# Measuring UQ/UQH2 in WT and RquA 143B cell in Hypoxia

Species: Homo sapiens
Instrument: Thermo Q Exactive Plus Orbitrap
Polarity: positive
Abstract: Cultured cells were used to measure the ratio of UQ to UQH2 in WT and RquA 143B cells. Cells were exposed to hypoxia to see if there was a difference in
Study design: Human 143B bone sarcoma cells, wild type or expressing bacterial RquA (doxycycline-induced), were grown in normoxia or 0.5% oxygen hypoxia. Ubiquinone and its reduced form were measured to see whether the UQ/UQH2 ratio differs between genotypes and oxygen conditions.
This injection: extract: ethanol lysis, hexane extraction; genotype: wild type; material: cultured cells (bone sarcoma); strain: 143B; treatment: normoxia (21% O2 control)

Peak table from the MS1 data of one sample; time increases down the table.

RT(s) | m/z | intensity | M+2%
491 | 897.731 | 5.4e4 | -
491 | 893.685 | 4.9e4 | -
493 | 893.689 | 4.8e4 | -
496 | 815.749 | 4.3e4 | -
499 | 749.592 | 4.5e4 | -
501 | 798.544 | 7.8e4 | -
503 | 627.622 | 4.3e4 | -
504 | 963.837 | 4.6e4 | -
505 | 798.543 | 8.1e4 | -
505 | 893.696 | 4.9e4 | -
508 | 937.822 | 9.8e4 | -
508 | 938.825 | 5.9e4 | -
509 | 893.697 | 4.3e4 | -
511 | 798.522 | 1.3e5 | -
511 | 953.791 | 6.5e4 | 29
511 | 800.563 | 4.6e4 | -
511 | 895.721 | 7.2e4 | -
512 | 618.628 | 4.3e4 | -
513 | 798.544 | 7.4e4 | -
518 | 911.811 | 6.8e4 | -
522 | 800.562 | 4.4e4 | -
522 | 927.770 | 6.7e4 | -
522 | 790.537 | 1.7e5 | -
524 | 602.604 | 4.6e4 | -
525 | 774.876 | 5.4e4 | -
525 | 789.896 | 1.5e5 | -
526 | 790.515 | 2.0e5 | -
528 | 602.610 | 4.8e4 | -
533 | 800.563 | 5.2e4 | -
535 | 895.727 | 4.7e4 | -
536 | 616.626 | 1.0e5 | -
536 | 626.614 | 9.7e4 | -
536 | 638.628 | 4.8e4 | -
536 | 741.542 | 4.8e4 | -
536 | 813.639 | 5.8e4 | -
536 | 602.606 | 4.5e4 | -
538 | 701.407 | 8.9e4 | -
538 | 686.439 | 7.7e4 | -
541 | 638.628 | 4.6e4 | -
541 | 895.699 | 5.3e4 | -
542 | 800.563 | 4.3e4 | -
542 | 895.728 | 4.7e4 | -
545 | 895.705 | 6.9e4 | -
545 | 919.718 | 4.5e4 | -
545 | 602.609 | 5.0e4 | -
546 | 626.614 | 9.3e4 | -
546 | 736.560 | 6.5e4 | -
548 | 869.811 | 4.8e4 | -
551 | 800.563 | 4.5e4 | -
552 | 602.612 | 4.9e4 | -
560 | 981.278 | 1.2e5 | -
560 | 982.276 | 1.2e5 | -
561 | 736.556 | 5.1e4 | -
561 | 638.629 | 4.7e4 | -
561 | 602.604 | 4.3e4 | -
561 | 980.278 | 1.3e5 | -
562 | 835.604 | 5.9e4 | -
562 | 800.543 | 5.0e4 | -
563 | 800.563 | 4.7e4 | -
563 | 812.638 | 1.5e5 | -
566 | 800.545 | 4.3e4 | -
571 | 602.608 | 4.3e4 | -
571 | 749.538 | 4.5e4 | -
572 | 800.564 | 4.8e4 | -
573 | 749.511 | 4.4e4 | -
575 | 812.615 | 1.2e5 | -
576 | 800.563 | 4.8e4 | -
578 | 749.537 | 4.7e4 | -
578 | 800.549 | 4.5e4 | -
578 | 626.614 | 8.8e4 | -
578 | 895.721 | 7.6e4 | -
578 | 893.708 | 5.7e4 | -
578 | 921.740 | 4.3e4 | -
579 | 602.609 | 4.4e4 | -
579 | 798.523 | 1.4e5 | -
579 | 896.724 | 4.5e4 | -
579 | 626.608 | 9.1e4 | -
580 | 626.616 | 7.6e4 | -
580 | 981.826 | 4.5e4 | -
582 | 825.557 | 9.8e4 | -
582 | 844.628 | 5.9e4 | -
582 | 858.600 | 5.5e4 | -
582 | 842.609 | 1.0e5 | -
582 | 613.343 | 5.2e4 | -
582 | 881.505 | 9.4e4 | -
582 | 890.678 | 6.8e4 | -
582 | 746.301 | 7.7e4 | -
582 | 889.683 | 6.9e4 | -
582 | 694.568 | 5.7e4 | -
583 | 819.052 | 1.9e5 | -
583 | 714.511 | 1.8e5 | -
583 | 815.050 | 1.7e5 | -
583 | 710.514 | 1.6e5 | -
583 | 833.598 | 1.4e5 | -
583 | 852.644 | 1.3e5 | -
583 | 760.303 | 1.2e5 | -
583 | 876.653 | 9.9e4 | -
583 | 916.565 | 8.3e4 | -
583 | 846.628 | 1.6e5 | -
583 | 664.492 | 1.3e5 | -
583 | 600.507 | 1.3e5 | -
583 | 835.471 | 1.2e5 | -
583 | 814.041 | 1.1e5 | -
583 | 831.066 | 9.4e4 | -
583 | 891.698 | 7.2e4 | -
583 | 701.561 | 6.8e4 | -
583 | 709.549 | 5.3e4 | -
583 | 820.056 | 1.7e5 | -
583 | 929.553 | 1.5e5 | -
583 | 854.503 | 1.3e5 | -
583 | 655.568 | 1.2e5 | -
583 | 927.526 | 1.1e5 | -
583 | 827.583 | 1.1e5 | -
583 | 849.660 | 1.0e5 | -
583 | 930.541 | 8.9e4 | -
583 | 842.615 | 1.2e5 | -
583 | 739.520 | 1.1e5 | -
583 | 841.480 | 2.0e5 | -
583 | 815.063 | 1.9e5 | -
583 | 787.047 | 1.8e5 | -
583 | 799.047 | 1.8e5 | -
583 | 885.469 | 1.7e5 | -
583 | 851.661 | 1.6e5 | -
583 | 811.040 | 1.4e5 | -
583 | 770.024 | 1.3e5 | -
583 | 726.551 | 1.2e5 | -
583 | 827.699 | 9.0e4 | -
583 | 715.517 | 8.8e4 | -
583 | 727.570 | 7.9e4 | -
583 | 672.499 | 5.1e4 | -
583 | 699.523 | 4.7e4 | -
583 | 831.590 | 1.5e5 | -
583 | 903.533 | 1.2e5 | -
583 | 830.119 | 1.9e5 | -
583 | 757.575 | 1.7e5 | -
583 | 767.043 | 1.0e5 | -
583 | 813.059 | 9.6e4 | -
583 | 893.532 | 9.4e4 | -
583 | 751.018 | 8.8e4 | -
583 | 760.037 | 1.7e5 | -
583 | 807.581 | 1.6e5 | -
583 | 828.605 | 1.4e5 | -
583 | 902.515 | 1.3e5 | -
583 | 859.003 | 1.3e5 | -
583 | 863.008 | 1.2e5 | 92
583 | 850.998 | 1.1e5 | -
583 | 742.024 | 5.2e4 | -
583 | 676.490 | 5.1e4 | -
583 | 852.495 | 2.0e5 | -
583 | 834.485 | 1.7e5 | -
583 | 871.498 | 1.4e5 | -
583 | 903.524 | 1.4e5 | -
583 | 870.004 | 1.2e5 | -
583 | 859.487 | 1.1e5 | -
583 | 759.034 | 1.1e5 | -
583 | 883.477 | 1.1e5 | -
583 | 854.010 | 9.1e4 | -
583 | 883.008 | 8.7e4 | -
584 | 801.062 | 1.9e5 | -
584 | 779.018 | 1.8e5 | -
584 | 763.024 | 1.6e5 | -
584 | 842.490 | 1.6e5 | -
584 | 764.008 | 1.5e5 | -
584 | 899.524 | 1.5e5 | -
584 | 848.989 | 1.4e5 | -
584 | 834.002 | 1.3e5 | -
584 | 726.557 | 1.3e5 | -
584 | 753.037 | 1.2e5 | -
584 | 825.996 | 1.2e5 | -
584 | 839.011 | 1.2e5 | -
584 | 833.481 | 9.4e4 | -
584 | 766.032 | 9.3e4 | -
584 | 799.517 | 9.1e4 | -
584 | 748.023 | 8.2e4 | -
584 | 758.060 | 7.5e4 | -
584 | 628.610 | 6.4e4 | -
584 | 868.499 | 1.7e5 | -
584 | 874.508 | 1.5e5 | -
584 | 856.011 | 1.5e5 | -
584 | 843.990 | 1.4e5 | -
584 | 842.978 | 1.4e5 | -
584 | 861.004 | 1.4e5 | -
584 | 861.999 | 1.3e5 | -
584 | 904.501 | 1.0e5 | -
584 | 759.040 | 9.8e4 | -
584 | 697.397 | 9.7e4 | -
584 | 890.011 | 9.2e4 | -
584 | 765.031 | 9.0e4 | -
584 | 848.000 | 1.8e5 | -
584 | 845.481 | 1.7e5 | -
584 | 846.998 | 1.6e5 | -
584 | 872.015 | 8.4e4 | -
584 | 952.427 | 8.3e4 | -
584 | 833.597 | 8.0e4 | -
584 | 661.886 | 7.7e4 | -
584 | 608.511 | 7.1e4 | -
584 | 741.036 | 6.2e4 | -
584 | 839.474 | 1.8e5 | -
584 | 866.510 | 1.8e5 | -
584 | 797.445 | 1.8e5 | -
